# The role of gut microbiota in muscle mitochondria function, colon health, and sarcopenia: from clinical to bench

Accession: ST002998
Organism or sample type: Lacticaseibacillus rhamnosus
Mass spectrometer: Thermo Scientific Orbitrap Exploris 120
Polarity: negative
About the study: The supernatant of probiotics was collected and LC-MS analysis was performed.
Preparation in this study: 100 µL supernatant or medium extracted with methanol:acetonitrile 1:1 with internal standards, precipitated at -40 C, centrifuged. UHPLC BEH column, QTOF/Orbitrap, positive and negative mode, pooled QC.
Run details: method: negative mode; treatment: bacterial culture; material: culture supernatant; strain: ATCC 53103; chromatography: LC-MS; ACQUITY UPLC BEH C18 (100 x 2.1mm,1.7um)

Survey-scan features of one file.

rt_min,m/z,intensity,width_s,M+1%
1.06,354.1,7.7e5,8,-
1.06,909.5,6.7e5,9,50
1.06,255.2,4.4e5,9,-
1.06,275.1,2.9e5,7,-
1.06,454.2,2.9e5,5,-
1.06,289.0,1.8e5,9,-
1.06,486.2,1.8e5,6,-
1.06,458.2,1.8e5,5,-
1.06,507.2,1.3e5,5,-
1.06,122.0,9.8e4,19,-
1.07,366.1,4.2e5,7,-
1.07,344.1,3.0e5,5,-
1.07,428.1,2.2e5,5,-
1.07,488.2,1.5e5,5,-
1.07,508.1,1.4e5,5,-
1.07,404.1,1.4e5,7,-
1.07,1054.5,8.2e4,5,-
1.08,295.1,1.5e6,7,14
1.08,182.1,2.2e5,3,-
1.09,220.1,1.5e6,7,-
1.09,228.1,1.4e6,7,-
1.09,254.1,9.7e5,6,-
1.09,139.0,8.3e5,7,-
1.09,260.1,8.3e5,8,-
1.09,207.1,7.8e5,5,-
1.09,353.1,6.2e5,6,-
1.09,329.1,5.4e5,6,21
1.09,124.0,5.3e5,9,-
1.09,145.0,4.5e5,5,-
1.09,310.0,4.0e5,5,-
1.09,421.1,3.1e5,5,-
1.09,348.1,3.0e5,11,-
1.09,892.5,2.9e5,9,-
1.09,372.2,2.0e5,5,-
1.09,440.2,2.0e5,3,-
1.09,218.1,1.9e5,7,-
1.09,483.2,1.2e5,3,-
1.09,475.2,9.2e4,5,-
1.10,183.0,1.1e6,6,-
1.10,301.1,1.0e6,12,-
1.10,193.0,5.5e5,5,-
1.10,332.0,4.3e5,7,-
1.10,869.5,2.8e5,9,35
1.10,251.1,2.7e5,15,-
1.10,306.1,1.9e5,13,-
1.10,936.5,1.8e5,10,-
1.10,912.5,1.7e5,12,-
1.10,390.2,1.7e5,5,-
1.10,967.5,1.5e5,5,-
1.10,399.1,1.0e5,14,-
1.10,852.5,8.3e4,7,-
1.11,433.2,6.8e5,5,40
1.11,474.1,1.3e5,3,-
1.11,357.1,1.0e5,7,-
1.11,415.2,7.9e4,4,-
1.12,287.1,1.4e6,5,-
1.12,141.0,8.0e5,18,-
1.12,167.1,6.9e5,10,-
1.12,339.1,6.1e5,5,-
1.12,402.1,4.1e5,4,-
1.12,953.5,3.5e5,10,-
1.12,335.2,2.5e5,8,-
1.12,72.0,1.9e5,9,-
1.12,499.3,1.9e5,9,-
1.12,398.1,1.0e5,3,-
1.12,349.1,8.7e4,6,-
1.12,528.2,7.4e4,9,-
1.13,320.0,1.5e6,5,-
1.13,307.1,4.4e5,11,-
1.13,208.1,3.0e5,9,-
1.13,138.0,2.4e5,11,-
1.13,374.1,2.2e5,7,-
1.13,451.1,2.1e5,4,-
1.13,189.0,2.1e5,29,-
1.13,426.1,1.6e5,11,-
1.13,94.0,1.5e5,5,-
1.13,380.1,1.3e5,13,-
1.14,383.1,1.3e6,8,14
1.14,340.0,1.1e6,5,11
1.14,350.1,6.0e5,6,-
1.14,392.1,3.0e5,6,29
1.14,302.1,1.3e5,12,-
1.14,356.1,1.2e5,17,-
1.14,457.1,1.2e5,6,-
1.16,313.1,2.9e5,6,-
1.16,505.2,1.6e5,6,-
1.18,369.1,1.5e6,7,18
1.18,498.3,4.7e5,8,-
1.19,410.1,9.6e5,6,-
1.19,352.1,8.9e5,5,-
1.19,188.0,3.5e5,9,-
1.19,461.2,2.5e5,5,-
1.19,1041.5,1.7e5,7,50
1.19,954.5,1.5e5,14,37
1.19,493.2,1.5e5,3,-
1.19,435.1,1.4e5,7,-
1.19,956.5,1.3e5,11,59
1.19,487.2,9.1e4,5,-
1.19,345.1,7.8e4,6,-
1.19,469.1,6.6e4,9,-
1.20,331.1,1.1e6,6,-
1.20,232.0,8.6e5,7,-
1.20,429.1,5.4e5,9,22
1.20,255.2,4.3e5,7,-
1.20,174.0,1.9e5,8,-
1.20,459.2,1.8e5,6,-
1.20,531.2,1.5e5,6,-
1.20,553.2,1.4e5,6,-
1.20,356.1,1.2e5,8,-
1.20,417.2,1.1e5,4,-
1.20,453.1,9.8e4,10,-
1.20,418.1,8.7e4,6,-
1.20,266.1,6.0e4,6,-
1.21,309.1,1.3e6,8,-
1.21,333.0,9.6e5,7,-
1.21,411.1,6.0e5,7,18
1.21,327.1,5.9e5,8,-
1.21,396.1,3.4e5,7,-
1.21,448.1,2.1e5,8,41
1.21,477.2,1.5e5,7,-
1.21,503.0,1.1e5,5,-
1.21,248.0,9.7e4,5,-
1.22,99.0,7.1e5,8,-
1.22,367.1,5.6e5,9,-
1.22,347.1,2.9e5,5,-
1.22,554.2,1.4e5,6,-
1.23,262.1,7.6e5,12,-
1.23,311.1,5.6e5,5,-
1.23,355.1,2.5e5,5,-
1.23,86.0,2.1e5,7,-
1.23,397.1,1.8e5,7,-
1.23,408.0,1.5e5,4,-
1.23,1085.6,9.8e4,6,-
1.23,427.2,7.5e4,7,-
1.24,184.1,1.0e6,7,-
1.24,305.1,6.4e5,9,-
1.24,284.1,4.7e5,8,-
1.24,253.1,2.5e5,9,-
1.24,246.1,1.9e5,6,-
1.24,103.0,1.4e5,5,-
1.24,431.2,7.8e4,7,-
1.25,205.0,1.1e6,3,-
1.25,209.1,7.5e5,5,-
1.25,424.1,6.4e5,3,-
1.25,192.1,3.1e5,5,-
1.25,180.1,2.3e5,27,-
1.25,368.1,1.6e5,3,-
1.25,120.0,1.2e5,3,-
1.27,405.1,1.2e6,4,-
1.27,378.1,1.0e6,4,-
1.27,413.1,6.4e5,2,-
1.27,361.1,5.8e5,3,-
1.27,133.0,5.2e5,7,-
1.27,889.5,1.9e5,3,-
1.28,482.1,1.4e6,6,-
1.28,421.1,6.5e5,5,-
1.28,291.1,5.5e5,13,-
1.28,255.0,4.6e5,5,-
1.28,377.1,4.1e5,4,-
1.28,509.1,2.7e5,3,-
1.29,303.1,1.2e6,4,-
1.29,172.0,1.0e6,5,-
1.29,140.0,9.8e5,6,-
1.29,125.0,5.2e5,4,-
1.32,153.0,3.6e5,7,-
1.32,401.1,3.0e5,5,-
1.33,110.0,1.0e6,7,-
1.33,300.0,7.8e5,6,-
1.33,108.9,7.3e5,9,-
1.33,71.0,7.0e5,3,-
1.33,480.2,6.5e5,4,-
1.33,70.2,3.7e5,5,-
1.34,889.5,2.9e5,5,-
1.34,799.4,1.7e5,3,-
1.35,973.5,5.3e5,7,38
1.35,797.4,4.9e5,7,-
1.35,975.5,2.8e5,5,-
1.37,841.4,6.3e5,7,-
1.38,369.1,2.9e5,5,-
1.39,234.1,7.5e5,6,-
1.39,292.1,7.3e5,9,-
1.39,1017.5,4.6e5,8,-
1.39,411.1,4.1e5,5,-
1.39,933.5,3.9e5,7,-
1.39,463.2,3.2e5,5,-
1.39,885.4,2.3e5,6,-
1.39,323.1,1.6e5,3,-
1.40,317.1,1.1e6,6,-
1.40,365.1,1.0e6,5,-
1.40,269.1,9.1e5,8,-
1.40,367.1,8.3e5,6,-
1.40,183.0,6.4e5,5,-
1.40,507.2,5.0e5,5,-
1.40,319.1,4.3e5,7,-
1.40,79.0,3.4e5,13,-
1.40,298.1,2.4e5,3,-
1.41,316.1,3.7e5,7,-
1.41,225.0,3.5e5,5,-
1.42,173.0,1.1e6,4,-
1.42,301.1,9.3e5,4,-
